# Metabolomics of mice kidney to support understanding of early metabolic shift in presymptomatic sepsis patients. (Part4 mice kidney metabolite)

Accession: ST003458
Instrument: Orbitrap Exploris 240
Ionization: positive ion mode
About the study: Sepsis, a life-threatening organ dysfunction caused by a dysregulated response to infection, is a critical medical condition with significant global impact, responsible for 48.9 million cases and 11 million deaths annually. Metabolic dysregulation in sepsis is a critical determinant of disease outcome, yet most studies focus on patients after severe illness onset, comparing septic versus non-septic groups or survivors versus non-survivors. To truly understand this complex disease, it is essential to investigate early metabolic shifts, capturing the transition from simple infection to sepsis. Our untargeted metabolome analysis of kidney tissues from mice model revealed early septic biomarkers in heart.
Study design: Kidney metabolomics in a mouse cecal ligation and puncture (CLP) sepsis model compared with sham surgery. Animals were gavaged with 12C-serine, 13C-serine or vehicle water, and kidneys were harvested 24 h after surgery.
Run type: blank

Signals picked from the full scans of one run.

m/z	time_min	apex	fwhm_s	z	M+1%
215.164	7.59	2.6e5	5	-	-
227.127	7.59	2.5e5	9	-	-
88.968	7.59	2.0e5	9	-	-
179.143	7.60	2.4e5	7	-	-
238.179	7.61	4.7e5	6	-	-
232.191	7.61	4.6e5	4	-	-
225.110	7.61	3.6e5	7	-	-
217.143	7.61	2.6e5	5	-	-
213.149	7.62	2.4e5	29	-	-
239.164	7.65	2.0e5	7	-	-
354.285	7.65	1.8e5	7	-	-
311.183	7.66	2.1e5	6	-	-
251.200	7.66	1.7e5	4	-	-
187.133	7.67	3.5e5	3	-	-
271.190	7.67	2.6e5	5	-	-
137.096	7.67	2.4e5	3	-	-
536.406	7.68	3.1e5	3	-	-
201.149	7.68	2.8e5	7	-	-
256.191	7.68	2.4e5	3	-	-
226.141	7.68	2.0e5	5	-	-
231.159	7.68	1.8e5	3	-	-
167.091	7.68	1.6e5	5	-	-
353.266	7.69	2.1e5	8	-	-
123.080	7.69	2.0e5	18	-	-
682.291	7.71	3.1e5	7	-	-
235.169	7.71	2.3e5	3	-	-
200.164	7.72	4.4e5	3	-	-
267.195	7.72	4.2e5	4	-	-
199.181	7.75	4.3e5	4	-	-
203.086	7.75	4.1e5	9	-	-
163.039	7.76	4.8e5	3	-	-
891.559	7.76	4.6e5	3	-	-
97.101	7.76	3.6e5	4	-	-
151.148	7.76	3.2e5	3	-	-
810.691	7.76	3.1e5	4	-	-
133.101	7.76	2.8e5	3	-	-
115.075	7.76	2.5e5	5	-	-
135.117	7.76	2.3e5	5	-	-
129.091	7.76	2.2e5	3	-	-
116.107	7.76	2.2e5	57	-	-
121.101	7.76	2.0e5	13	-	-
107.085	7.76	1.9e5	26	-	-
246.222	7.77	3.4e5	4	-	-
279.093	7.78	3.6e5	3	-	-
123.080	7.78	2.9e5	15	-	-
241.178	7.79	3.4e5	4	-	-
217.143	7.79	2.7e5	4	-	-
255.195	7.79	1.8e5	5	-	-
195.138	7.80	3.6e5	17	-	-
141.091	7.80	1.4e5	50	-	-
191.164	7.81	3.8e5	3	-	-
365.303	7.81	1.6e5	8	-	-
271.190	7.81	1.5e5	4	-	-
183.138	7.82	3.1e5	7	-	-
226.951	7.82	2.4e5	81	-	-
116.071	7.82	1.1e5	3	-	-
241.141	7.83	5.0e5	3	-	-
240.196	7.83	4.6e5	3	-	-
201.148	7.83	3.2e5	3	-	-
351.216	7.83	2.7e5	5	-	-
229.143	7.83	1.8e5	3	-	-
100.076	7.84	3.4e5	6	-	-
99.044	7.84	1.9e5	12	-	-
179.107	7.84	1.8e5	7	-	-
200.165	7.84	1.5e5	3	-	-
237.146	7.86	4.9e5	4	-	-
137.132	7.86	3.3e5	3	-	-
185.154	7.86	3.0e5	4	-	-
281.174	7.86	2.0e5	9	-	-
87.084	7.86	2.0e5	7	-	-
183.078	7.86	1.5e5	9	-	-
102.091	7.87	2.7e5	5	-	-
176.989	7.88	4.7e5	3	-	-
98.984	7.88	4.7e5	3	-	-
386.254	7.88	3.8e5	4	-	-
268.238	7.88	2.1e5	3	-	-
352.984	7.88	2.1e5	3	-	-
217.106	7.88	1.4e5	6	-	-
325.199	7.88	1.4e5	5	-	-
432.280	7.88	1.2e5	8	-	-
244.206	7.89	3.5e5	3	-	-
369.384	7.90	3.4e5	20	-	-
253.143	7.90	1.8e5	7	-	-
207.174	7.90	1.6e5	32	-	-
214.180	7.90	1.2e5	3	-	-
308.186	7.91	3.5e5	3	-	-
197.154	7.91	3.1e5	20	-	-
223.117	7.91	1.7e5	55	-	-
179.143	7.92	1.9e5	13	-	-
227.127	7.92	1.4e5	52	-	-
97.065	7.92	1.2e5	5	-	-
242.212	7.93	4.5e5	4	-	-
174.185	7.93	4.0e5	3	-	-
210.185	7.93	2.5e5	3	-	-
181.159	7.93	1.6e5	9	-	-
151.112	7.95	1.2e5	5	-	-
163.148	7.95	1.1e5	5	-	-
396.274	7.96	3.8e5	3	-	-
163.075	7.96	1.9e5	6	-	-
283.190	7.96	1.7e5	4	-	-
